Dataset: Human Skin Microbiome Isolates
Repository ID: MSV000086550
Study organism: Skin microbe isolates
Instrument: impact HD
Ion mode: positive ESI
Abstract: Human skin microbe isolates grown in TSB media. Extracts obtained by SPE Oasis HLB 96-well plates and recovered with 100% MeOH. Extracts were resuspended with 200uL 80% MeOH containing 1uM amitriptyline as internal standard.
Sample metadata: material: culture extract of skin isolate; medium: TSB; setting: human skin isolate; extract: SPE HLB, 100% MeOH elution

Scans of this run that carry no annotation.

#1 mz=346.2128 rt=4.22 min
"186.1284","100";
"72.0457","48";
"187.1318","14";
"106.0208","10";
"123.0904","6";
"73.0511","4";
"109.0729","4";
"232.1377","4";
"113.0310","4";
"93.0388","3";
"121.0738","3";
"69.0338","3";
"88.0068","3";
"81.0381","3";
"95.0546","3";
"135.0903","3";
"107.0555","3";
"118.0581","2"

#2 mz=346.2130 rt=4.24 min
"186.1280","100";
"72.0459","64";
"106.0198","25";
"135.0905","16";
"81.0357","12";
"187.1320","9";
"93.0383","9";
"95.0556","9";
"121.0750","9";
"73.0491","8";
"88.0066","6";
"200.1440","6";
"113.0303","5";
"69.0346","5";
"123.0882","5";
"109.0723","5";
"269.0185","5";
"110.0734","4"

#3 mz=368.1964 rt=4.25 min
"175.0898","100";
"221.1002","53";
"368.1958","36";
"84.9960","30";
"254.1213","26";
"161.0730","24";
"203.0883","21";
"133.0745","18";
"193.1030","15";
"222.1049","13";
"351.2059","13";
"165.0315","11";
"119.0576","9";
"147.0918","8";
"366.2199","8";
"188.0618","8";
"130.0393","8";
"160.0657","8"

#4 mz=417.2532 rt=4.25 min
"186.1281","100";
"72.0465","20";
"187.1325","15";
"214.1239","8";
"286.1510","6";
"86.0652","3";
"130.9766","3";
"417.2579","3";
"130.0594","2";
"70.0307","2";
"215.1313","2";
"129.0760","2";
"84.0475","2";
"120.0552","2";
"148.9867","2";
"305.1573","2";
"110.0414","2";
"263.0686","2"

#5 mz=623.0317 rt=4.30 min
"540.0031","100";
"623.0311","82";
"477.9847","40";
"558.0145","33";
"475.9895","25";
"393.9639","23";
"455.9817","22";
"413.9706","15";
"415.9657","14";
"331.9438","13";
"351.9513","9";
"541.0053","9";
"289.9307","7";
"457.9789","6";
"353.9454","5";
"290.9147","5";
"395.9581","5";
"269.9232","5"

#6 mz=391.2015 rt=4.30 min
"391.2011","100";
"389.2134","37";
"130.9757","9";
"120.0546","6";
"84.0478","5";
"373.1764","4";
"95.0539","4";
"86.0639","4";
"143.0583","3";
"103.0245","3";
"173.1082","3";
"148.9838","3";
"197.1090","3";
"234.1035","3";
"317.1586","2";
"83.0503","2";
"127.0205","2";
"177.0670","2"

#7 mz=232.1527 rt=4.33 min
"119.0577","100";
"232.1521","28";
"91.0228","22";
"98.0288","19";
"117.0414","9";
"120.0603","9";
"126.0629","8";
"86.0283","6";
"103.0256","4";
"130.9749","4";
"70.0293","4";
"112.9615","3";
"147.0948","3"

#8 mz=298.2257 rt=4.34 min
"84.0483","100";
"95.0547","28";
"98.9542","22";
"109.0711","18";
"154.9866","17";
"121.0742","16";
"135.0910","15";
"129.0762","15";
"186.0908","12";
"93.0389","11";
"130.0595","10";
"85.0672","10";
"123.0904","10";
"107.0558","9";
"111.0598","8";
"148.9873","8";
"145.0762","8";
"266.0609","8"

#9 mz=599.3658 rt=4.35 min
"299.2464","100";
"300.2497","28";
"301.1036","12";
"95.0547","4";
"129.0753","4";
"243.2165","3";
"301.2505","3";
"599.3637","3";
"109.0709","3";
"70.0299","2";
"81.0360","2";
"84.0484","2";
"85.0688","2";
"123.0897","2";
"127.0602","2";
"261.2273","2";
"115.0599","2";
"302.1068","1"

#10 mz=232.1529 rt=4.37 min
"119.0575","100";
"232.1519","27";
"98.0286","18";
"91.0230","18";
"117.0416","12";
"112.9619","12";
"120.0614","10";
"130.9733","9";
"126.0620","7";
"148.9877","6";
"130.0444","6";
"98.0663","5"

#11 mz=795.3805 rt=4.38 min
"172.9989","100";
"127.0123","66";
"299.0401","65";
"182.9843","51";
"299.2461","49";
"224.9986","38";
"98.9537","35";
"443.0879","30";
"281.0283","22";
"317.0514","21";
"154.9867","21";
"108.9994","18";
"263.0169","18";
"145.0243","17";
"206.9873","16";
"300.2509","10";
"444.0951","6";
"300.0438","6"

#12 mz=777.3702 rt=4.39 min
"299.2459","100";
"300.2499","16";
"127.0125","11";
"173.0005","10";
"171.0541","7";
"98.9520","7";
"301.2543","6";
"182.9832","6";
"189.0698","6";
"155.0566","6";
"263.1223","6";
"129.0771","6";
"299.0368","5";
"143.0553","5";
"130.9746","4";
"229.1361","4";
"108.9977","4";
"150.9827","4"

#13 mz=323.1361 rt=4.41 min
"323.1360","100";
"251.1110","30";
"110.0423","12";
"127.0601","9";
"148.9881","7";
"130.9768","7";
"252.1139","6";
"211.0576","5";
"129.0741","5";
"105.0431","4";
"84.0496","4";
"162.1044","4";
"120.0528","4"

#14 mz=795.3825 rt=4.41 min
"172.9990","100";
"299.0409","63";
"182.9841","60";
"127.0121","60";
"299.2460","59";
"443.0901","35";
"224.9993","31";
"154.9869","29";
"317.0504","26";
"281.0289","24";
"98.9538","24";
"108.9997","18";
"263.0166","18";
"145.0251","17";
"300.2500","14";
"206.9863","12";
"444.0916","9";
"407.0661","7"

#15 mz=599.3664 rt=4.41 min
"299.2460","100";
"300.2501","28";
"599.3652","17";
"129.0756","9";
"84.0477","8";
"301.1042","5";
"186.0920","5";
"283.0916","4";
"204.1041","3";
"301.2498","3";
"266.0643","2";
"221.1320","2";
"109.0725","2";
"284.0781","2";
"581.3564","2";
"111.0871","2";
"143.0582","2";
"86.0642","2"

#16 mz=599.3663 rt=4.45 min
"299.2453","100";
"599.3634","27";
"84.0482","27";
"300.2485","26";
"129.0753","13";
"186.0937","9";
"391.1843","7";
"203.1191","7";
"155.0579","6";
"301.1050","6";
"581.3533","5";
"120.0540","5";
"86.0265","5";
"86.0630","4";
"171.0557","4";
"582.3474","4";
"110.0435","4";
"375.1439","4"

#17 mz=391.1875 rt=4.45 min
"391.1868","100";
"374.1824","80";
"359.1588","46";
"211.0601","29";
"375.1862","25";
"335.1210","21";
"360.1637","12";
"318.1173","11";
"227.0573","8";
"154.9919","8";
"389.2143","7";
"336.1251","6";
"376.1817","5";
"212.0648","5";
"195.0656","4";
"319.1210","3";
"126.9946","3";
"303.0922","3"

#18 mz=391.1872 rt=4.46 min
"374.1830","100";
"391.1875","86";
"359.1577","64";
"211.0597","34";
"375.1855","28";
"335.1208","25";
"360.1644","16";
"318.1188","14";
"389.2129","12";
"154.9924","9";
"336.1267","9";
"227.0566","7";
"195.0291","6";
"212.0641","5";
"376.1820","5";
"147.0565","4";
"165.0691","4";
"361.1625","4"

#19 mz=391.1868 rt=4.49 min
"391.1877","100";
"374.1826","86";
"359.1590","47";
"211.0606","33";
"375.1881","25";
"335.1192","23";
"389.2117","13";
"318.1168","12";
"154.9926","9";
"360.1634","9";
"212.0627","8";
"376.1827","7";
"195.0662","7";
"227.0537","5";
"303.0998","5";
"147.0565","5";
"179.0329","4";
"336.1256","4"

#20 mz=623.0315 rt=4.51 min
"540.0040","100";
"623.0312","80";
"477.9850","39";
"558.0151","33";
"393.9631","26";
"475.9896","24";
"455.9828","21";
"413.9703","17";
"415.9651","15";
"331.9435","14";
"351.9506","10";
"541.0063","9";
"289.9315","8";
"457.9786","7";
"287.9341","6";
"269.9231","5";
"290.9151","5";
"373.9568","5"

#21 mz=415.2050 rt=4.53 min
"119.0577","100";
"135.0547","15";
"120.0612","13";
"107.0559","11";
"91.0221","5";
"117.0413","3";
"133.0387","3";
"136.0574","2";
"108.0602","1"

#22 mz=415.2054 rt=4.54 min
"119.0577","100";
"135.0545","14";
"120.0614","12";
"107.0560","11";
"91.0222","7";
"133.0392","3";
"117.0426","2";
"136.0584","2";
"105.0399","1";
"103.0242","1"

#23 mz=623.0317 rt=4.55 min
"540.0037","100";
"623.0308","96";
"477.9850","40";
"558.0148","32";
"393.9627","23";
"475.9894","23";
"455.9824","20";
"413.9706","15";
"415.9653","15";
"331.9436","13";
"541.0053","10";
"351.9505","9";
"289.9299","7";
"457.9782","7";
"125.9642","5";
"353.9464","5";
"290.9150","4";
"269.9219","4"

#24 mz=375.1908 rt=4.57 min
"375.1906","100";
"358.1873","97";
"343.1632","65";
"359.1905","27";
"211.0603","19";
"344.1664","18";
"319.1255","11";
"179.0316","9";
"360.1871","7";
"302.1217","7";
"154.9926","5";
"195.0642","5";
"345.1628","4";
"287.0973","4";
"212.0640","3";
"320.1287","3";
"138.9960","2";
"315.1305","2"

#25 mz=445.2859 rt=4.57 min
"186.1283","100";
"187.1315","15";
"72.0460","14";
"214.1254","13";
"314.1848","3";
"132.0757","3";
"86.0639","2";
"215.1288","2";
"168.1162","1";
"73.0493","1";
"130.0596","1"

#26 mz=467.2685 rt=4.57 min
"354.1794","100";
"467.2680","62";
"254.1215","29";
"355.1828","25";
"186.1283","5";
"255.1248","5";
"306.1106","5";
"155.0443","4";
"353.1946","2";
"288.0995","2";
"356.1853","2";
"278.1133","2";
"236.1093","2";
"270.0880","2";
"210.0468","1";
"208.1126","1";
"324.1215","1";
"214.1253","1"

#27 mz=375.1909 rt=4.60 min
"358.1870","100";
"375.1906","99";
"343.1634","66";
"359.1907","29";
"211.0604","21";
"344.1664","17";
"319.1256","10";
"179.0314","8";
"360.1873","7";
"302.1213","6";
"154.9923","6";
"195.0636","5";
"345.1640","4";
"287.0988","4";
"212.0642","3";
"320.1291","3";
"138.9953","2";
"315.1311","2"

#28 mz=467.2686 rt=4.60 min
"354.1798","100";
"467.2682","53";
"254.1216","31";
"355.1833","23";
"255.1247","5";
"186.1287","4";
"155.0444","4";
"306.1104","3";
"353.1958","2";
"356.1845","2";
"278.1140","2";
"288.1000","2";
"236.1105","2";
"210.0473","1";
"208.1126","1"

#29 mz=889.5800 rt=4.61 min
"186.1285","100";
"214.1257","71";
"399.2785","31";
"314.1850","27";
"445.2856","25";
"187.1325","10";
"215.1286","8";
"232.1382","8";
"427.2746","8";
"446.2878","8";
"400.2804","8";
"315.1895","6";
"132.0755","2";
"72.0457","2";
"331.2102","2";
"428.2768","2";
"447.2915","2";
"467.2672","2"

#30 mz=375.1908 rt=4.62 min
"358.1873","100";
"375.1903","98";
"343.1632","65";
"359.1906","28";
"211.0602","19";
"344.1664","18";
"319.1255","11";
"179.0315","9";
"302.1211","7";
"360.1880","6";
"195.0638","5";
"154.9926","4";
"345.1622","4";
"287.0976","3";
"212.0643","3";
"320.1290","3";
"315.1297","2";
"194.0565","2"

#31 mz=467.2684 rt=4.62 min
"354.1797","100";
"467.2681","58";
"254.1213","30";
"355.1829","25";
"299.2461","12";
"255.1246","5";
"155.0447","4";
"186.1287","4";
"306.1106","3";
"356.1849","2";
"353.1957","2";
"236.1097","2";
"278.1150","2";
"288.0991","2";
"210.0469","1"

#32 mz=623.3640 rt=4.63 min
"540.0037","100";
"477.9854","38";
"558.0159","33";
"299.2457","29";
"393.9637","23";
"475.9911","21";
"455.9833","19";
"415.9664","13";
"413.9702","13";
"331.9436","11";
"541.0059","9";
"351.9509","9";
"127.0123","9";
"145.0251","8";
"289.9307","7";
"300.2491","6";
"457.9765","6";
"373.9564","5"

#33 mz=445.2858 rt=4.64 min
"186.1283","100";
"72.0460","25";
"187.1317","15";
"214.1252","12";
"132.0763","4";
"86.0639","4";
"314.1837","2";
"73.0494","2";
"215.1274","2";
"118.0581","1";
"168.1163","1";
"232.1385","1"

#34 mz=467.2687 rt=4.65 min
"354.1795","100";
"299.2461","99";
"467.2681","50";
"254.1209","33";
"355.1821","26";
"243.2158","8";
"95.0534","6";
"109.0715","4";
"300.2484","4";
"155.0443","4";
"255.1247","4";
"85.0679","4";
"353.1967","3";
"81.0362","3";
"356.1870","3";
"154.9867","3";
"123.0901","2";
"83.0534","2"

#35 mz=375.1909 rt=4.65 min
"358.1870","100";
"375.1908","93";
"343.1637","65";
"359.1911","25";
"211.0601","22";
"344.1661","19";
"319.1267","10";
"179.0316","8";
"302.1251","8";
"360.1894","7";
"154.9929","6";
"345.1624","5";
"130.9746","5";
"195.0649","5";
"315.1300","3";
"320.1301","3";
"303.1217","3";
"84.0485","2"

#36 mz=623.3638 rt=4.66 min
"540.0032","100";
"477.9852","43";
"558.0145","35";
"475.9897","24";
"393.9638","22";
"455.9822","21";
"413.9701","14";
"299.2453","14";
"415.9652","13";
"331.9431","12";
"541.0059","10";
"289.9298","8";
"351.9510","8";
"457.9790","6";
"127.0123","6";
"353.9471","5";
"291.9270","4";
"287.9346","4"

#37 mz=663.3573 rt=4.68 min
"663.3569","100";
"340.1548","10";
"340.6553","4";
"299.2470","2";
"228.0406","2";
"501.3021","1";
"455.1086","1";
"219.0353","1";
"341.1529","1";
"279.0235","1";
"347.0872","1";
"437.1929","1"

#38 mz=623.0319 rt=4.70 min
"540.0036","100";
"623.0319","85";
"477.9860","42";
"558.0152","34";
"475.9900","27";
"393.9639","26";
"455.9824","21";
"413.9703","18";
"415.9667","16";
"331.9429","14";
"541.0049","11";
"351.9519","9";
"289.9300","9";
"457.9783","7";
"329.9486","5";
"287.9360","5";
"269.9234","5";
"290.9140","5"

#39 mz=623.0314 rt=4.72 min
"540.0038","100";
"623.0310","75";
"477.9853","41";
"558.0149","33";
"393.9633","25";
"475.9897","24";
"455.9830","22";
"413.9712","18";
"415.9668","15";
"331.9431","14";
"351.9511","10";
"541.0068","9";
"289.9309","8";
"457.9785","6";
"373.9556","6";
"269.9236","5";
"287.9354","5";
"353.9474","5"

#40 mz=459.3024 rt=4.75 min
"186.1281","100";
"200.1453","59";
"86.0638","25";
"214.1253","16";
"187.1308","15";
"72.0459","13";
"201.1480","10";
"132.0751","8";
"228.1426","6";
"328.1994","4";
"87.0665","4";
"215.1291","2";
"182.1330","2";
"130.0589","1";
"229.1460","1";
"246.1561","1"

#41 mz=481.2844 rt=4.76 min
"368.1956","100";
"481.2840","68";
"254.1210","26";
"369.1989","24";
"268.1375","6";
"155.0442","5";
"255.1248","4";
"370.2019","3";
"250.1240","3";
"367.2134","3";
"315.1726","2";
"461.1836","2";
"405.1564","2";
"333.1839","2";
"186.1293","1";
"389.2134","1";
"269.1407","1";
"297.1602","1"

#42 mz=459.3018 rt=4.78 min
"186.1283","100";
"200.1451","51";
"86.0641","26";
"72.0459","17";
"187.1320","14";
"214.1250","14";
"132.0753","9";
"201.1494","7";
"228.1413","6";
"328.2007","3";
"182.1325","2";
"215.1308","2";
"87.0665","1";
"69.0342","1";
"130.0588","1"

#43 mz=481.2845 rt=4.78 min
"368.1960","100";
"481.2834","68";
"254.1208","24";
"369.1995","23";
"268.1372","13";
"315.1727","6";
"297.1620","5";
"155.0438","5";
"255.1249","4";
"389.2141","3";
"367.2136","3";
"333.1862","3";
"370.2029","3";
"461.1821","3";
"405.1586","2";
"269.1389","2";
"316.1764","1";
"423.1588","1"

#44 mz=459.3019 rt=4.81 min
"186.1284","100";
"72.0459","18";
"187.1324","14";
"214.1253","13";
"200.1455","9";
"86.0640","8";
"132.0758","6";
"328.2015","3";
"201.1487","2";
"73.0504","2";
"215.1279","2";
"228.1434","1";
"188.1344","1"

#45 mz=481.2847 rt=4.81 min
"368.1948","100";
"481.2836","65";
"254.1213","37";
"369.1992","26";
"155.0444","6";
"255.1244","5";
"315.1689","4";
"250.1267","3";
"370.1982","3";
"367.2102","3";
"389.2144","3";
"297.1613","3";
"222.1294","2";
"461.1787","2";
"186.1327","2";
"268.1427","2";
"333.1857","2";
"298.1707","1"

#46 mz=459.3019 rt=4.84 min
"186.1288","100";
"72.0464","21";
"187.1343","21";
"214.1259","17";
"255.2195","12";
"132.0747","11";
"129.0748","10";
"148.9854","9";
"257.2266","9";
"86.0636","8";
"166.9956","8";
"302.1596","7";
"215.1320","6";
"195.0924","6";
"115.0558","6";
"143.0568","5"

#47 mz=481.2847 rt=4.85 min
"368.1976","100";
"481.2831","58";
"254.1207","36";
"369.1997","30";
"461.1840","25";
"423.1617","20";
"313.2627","17";
"130.9753","14";
"315.1750","14";
"405.1543","13";
"387.1412","12";
"279.1509","9";
"297.1599","9";
"110.0409","8";
"166.9984","8";
"443.1654","8";
"308.2862","8";
"333.1822","7"

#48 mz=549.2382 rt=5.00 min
"475.1998","100";
"457.1896","29";
"476.2004","24";
"493.2127","24";
"419.1726","19";
"420.1745","13";
"437.1866","13";
"477.1957","13";
"547.3550","11";
"458.1913","10";
"229.1367","9";
"401.1591","8";
"494.2169","7";
"547.2098","6";
"183.1271","6";
"365.1396","6";
"86.0644","5";
"438.1908","5"

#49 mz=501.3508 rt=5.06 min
"102.0247","100";
"327.2784","78";
"240.2156","53";
"84.0114","48";
"283.2502","40";
"342.2549","17";
"197.1083","15";
"475.1993","14";
"419.1696","13";
"243.1182","12";
"223.1878","11";
"457.1874","10";
"132.0763","10";
"241.2230","9";
"86.0636","9";
"109.0728","9";
"284.2534","9";
"205.1723","8"

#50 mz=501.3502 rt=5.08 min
"102.0247","100";
"84.0116","56";
"240.2155","39";
"327.2775","21";
"197.1077","18";
"86.0640","16";
"283.2513","14";
"243.1160","14";
"132.0762","14";
"241.2189","13";
"475.1958","11";
"223.1873","11";
"437.1849","10";
"342.2578","9";
"401.1611","7";
"130.9750","7";
"325.2434","7";
"103.0267","7"

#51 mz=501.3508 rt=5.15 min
"327.2790","100";
"328.2813","27";
"154.9860","20";
"98.9526","11";
"95.0555","11";
"172.9999","8";
"177.0659","8";
"97.0704","7";
"148.9905","6";
"239.0844","6";
"283.2495","6";
"475.2006","5";
"120.0547","5";
"130.9743","4";
"498.3134","4";
"384.2409","4";
"86.0632","4";
"183.1292","4"

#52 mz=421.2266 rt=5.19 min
"130.9748","100";
"421.2257","99";
"419.1758","71";
"148.9879","57";
"321.1315","51";
"146.9568","46";
"221.0380","31";
"167.0044","27";
"98.9440","23";
"211.1275","18";
"322.1367","18";
"331.9444","16";
"112.9617","13";
"415.9682","12";
"285.1026","11";
"393.9635","11";
"105.0384","9";
"287.9312","9"

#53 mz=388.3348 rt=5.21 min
"283.2496","100";
"132.0758","72";
"284.2532","26";
"388.3353","13";
"114.0630","11";
"133.0794","8";
"150.0884","7";
"88.0434","5";
"130.9747","2";
"148.9896","2";
"85.0703","2";
"130.0607","2";
"111.0856","1";
"151.0916","1";
"307.1867","1";
"285.2530","1"

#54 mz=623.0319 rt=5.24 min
"540.0043","100";
"623.0317","84";
"477.9853","40";
"558.0156","33";
"475.9900","24";
"393.9630","23";
"455.9833","21";
"413.9708","16";
"331.9437","15";
"415.9663","13";
"351.9513","10";
"541.0070","9";
"289.9306","8";
"457.9794","8";
"269.9239","6";
"287.9359","5";
"291.9268","5";
"353.9462","5"

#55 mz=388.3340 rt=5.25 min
"132.0761","100";
"283.2507","94";
"284.2523","26";
"114.0624","18";
"388.3383","13";
"133.0755","10";
"225.0278","8";
"261.0638","5"

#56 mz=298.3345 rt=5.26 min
"298.3339","100";
"158.1656","31";
"186.1993","14";
"90.0231","6";
"170.9899","5"

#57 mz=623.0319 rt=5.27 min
"540.0032","100";
"623.0316","91";
"477.9846","38";
"558.0140","33";
"475.9891","25";
"393.9633","24";
"455.9825","20";
"413.9693","15";
"415.9660","13";
"331.9431","11";
"541.0057","10";
"351.9508","9";
"457.9780","7";
"289.9316","7";
"290.9144","5";
"269.9225","5";
"353.9482","4";
"329.9482","4"

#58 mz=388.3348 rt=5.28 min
"283.2504","100";
"132.0754","66";
"225.0252","46";
"284.2551","22";
"299.0486","13";
"388.3369","10";
"167.0316","9";
"223.0464","9";
"207.0160","7";
"150.0908","6";
"114.0625","6";
"281.0365","6";
"226.0267","6";
"227.0084","5";
"70.0299","4";
"300.0536","4";
"133.0765","3";
"88.0418","3"

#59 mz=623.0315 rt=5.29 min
"540.0036","100";
"623.0312","75";
"477.9853","39";
"558.0157","33";
"393.9635","26";
"475.9896","25";
"455.9828","22";
"413.9700","17";
"415.9658","15";
"331.9429","14";
"351.9504","10";
"541.0053","9";
"289.9308","8";
"457.9788","6";
"353.9460","6";
"287.9347","5";
"290.9158","5";
"395.9591","5"

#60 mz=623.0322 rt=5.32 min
"540.0037","100";
"623.0309","82";
"477.9851","41";
"558.0150","36";
"475.9891","25";
"393.9639","23";
"455.9818","21";
"413.9697","16";
"415.9653","14";
"331.9428","13";
"541.0066","10";
"289.9305","9";
"351.9501","9";
"457.9780","7";
"353.9464","6";
"287.9343","5";
"125.9648","5";
"269.9232","5"

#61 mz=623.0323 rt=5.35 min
"540.0040","100";
"623.0319","80";
"477.9849","39";
"558.0142","34";
"475.9894","25";
"393.9636","24";
"455.9826","23";
"415.9662","15";
"413.9710","14";
"331.9438","14";
"541.0076","10";
"289.9300","9";
"351.9515","8";
"353.9482","6";
"395.9576","6";
"269.9237","6";
"457.9773","6";
"125.9647","5"

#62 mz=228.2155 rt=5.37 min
"228.2164","100";
"102.0626","20";
"88.0423","14";
"154.1367","7";
"95.0549","6";
"125.0473","6";
"163.0990","5"

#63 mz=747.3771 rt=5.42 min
"747.3768","100";
"195.0641","5";
"261.1076","5";
"120.0538","4";
"194.9838","4";
"189.0614","3";
"518.2894","3";
"552.2866","3";
"84.0475","3";
"197.1102","3";
"326.1550","3";
"330.1434","3"

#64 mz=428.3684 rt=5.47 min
"309.2669","100";
"310.2677","26";
"324.3159","16";
"428.3636","8";
"109.0706","6";
"261.1155","5";
"311.2746","5";
"97.0337","4"

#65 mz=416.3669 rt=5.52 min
"297.2660","100";
"298.2672","29";
"283.2494","28";
"284.2567","7";
"416.3651","6";
"119.0585","5";
"137.1068","3";
"167.0004","3";
"303.0062","2";
"155.0581","2";
"191.0977","2"

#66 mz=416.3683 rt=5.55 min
"283.2506","100";
"297.2665","79";
"284.2531","23";
"298.2701","22";
"416.3659","10";
"299.2768","3";
"285.2598","3";
"95.0552","3";
"119.0583","2"

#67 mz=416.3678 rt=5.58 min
"297.2664","100";
"283.2502","78";
"298.2715","22";
"284.2525","17";
"416.3692","5";
"86.0643","5";
"317.1860","3";
"299.2458","3"

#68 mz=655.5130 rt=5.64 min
"339.2402","100";
"340.2444","24";
"336.2318","16";
"336.7362","7";
"224.1172","7";
"373.2204","3";
"337.2354","2";
"223.0317","2";
"360.1811","2";
"341.2474","2";
"345.2365","2";
"391.2289","2";
"317.1866","2";
"233.1236","1";
"299.1840","1";
"299.2422","1"

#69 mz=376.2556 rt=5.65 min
"145.0766","100";
"159.0938","46";
"119.0578","45";
"117.0419","24";
"86.0273","16";
"131.0592","16";
"146.0795","11";
"185.1120","9";
"157.0781","6";
"376.2584","6";
"160.0974","5";
"143.0603","4";
"120.0609","4";
"129.0441","4";
"171.0950","4";
"249.1485","3";
"118.0461","3";
"98.0299","2"

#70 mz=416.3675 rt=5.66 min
"311.2829","100";
"132.0756","83";
"312.2874","24";
"416.3662","19";
"150.0890","9";
"114.0632","7";
"133.0788","7";
"251.0322","4";
"88.0438","4";
"313.2893","3";
"283.2506","3";
"70.0306","2";
"307.1010","1"

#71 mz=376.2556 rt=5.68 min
"145.0765","100";
"119.0576","63";
"159.0938","52";
"117.0417","23";
"86.0273","21";
"131.0589","13";
"146.0806","13";
"120.0615","10";
"160.0977","8";
"376.2543","6";
"185.1110","4";
"157.0765","4";
"91.0224","3";
"171.0946","3";
"249.1493","2";
"115.0255","2";
"143.0627","2";
"129.0437","2"

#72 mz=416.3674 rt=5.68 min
"311.2828","100";
"132.0757","74";
"312.2874","26";
"416.3661","18";
"114.0632","11";
"150.0885","7";
"133.0798","6";
"88.0435","4";
"251.0328","3";
"283.2534","3";
"313.2875","3";
"119.0591","2";
"284.2555","2";
"70.0317","1";
"307.0960","1";
"85.0686","1";
"115.0676","1"

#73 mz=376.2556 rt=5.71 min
"145.0763","100";
"119.0575","71";
"159.0942","46";
"117.0417","20";
"131.0590","18";
"86.0280","15";
"146.0797","11";
"120.0604","8";
"160.0970","6";
"376.2578","6";
"91.0219","4";
"185.1132","4";
"129.0438","4";
"171.0948","4";
"133.0755","3";
"143.0603","3";
"249.1476","2";
"157.0781","2"

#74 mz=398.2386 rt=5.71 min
"398.2371","100";
"396.2188","4";
"297.2647","4";
"317.1849","3"
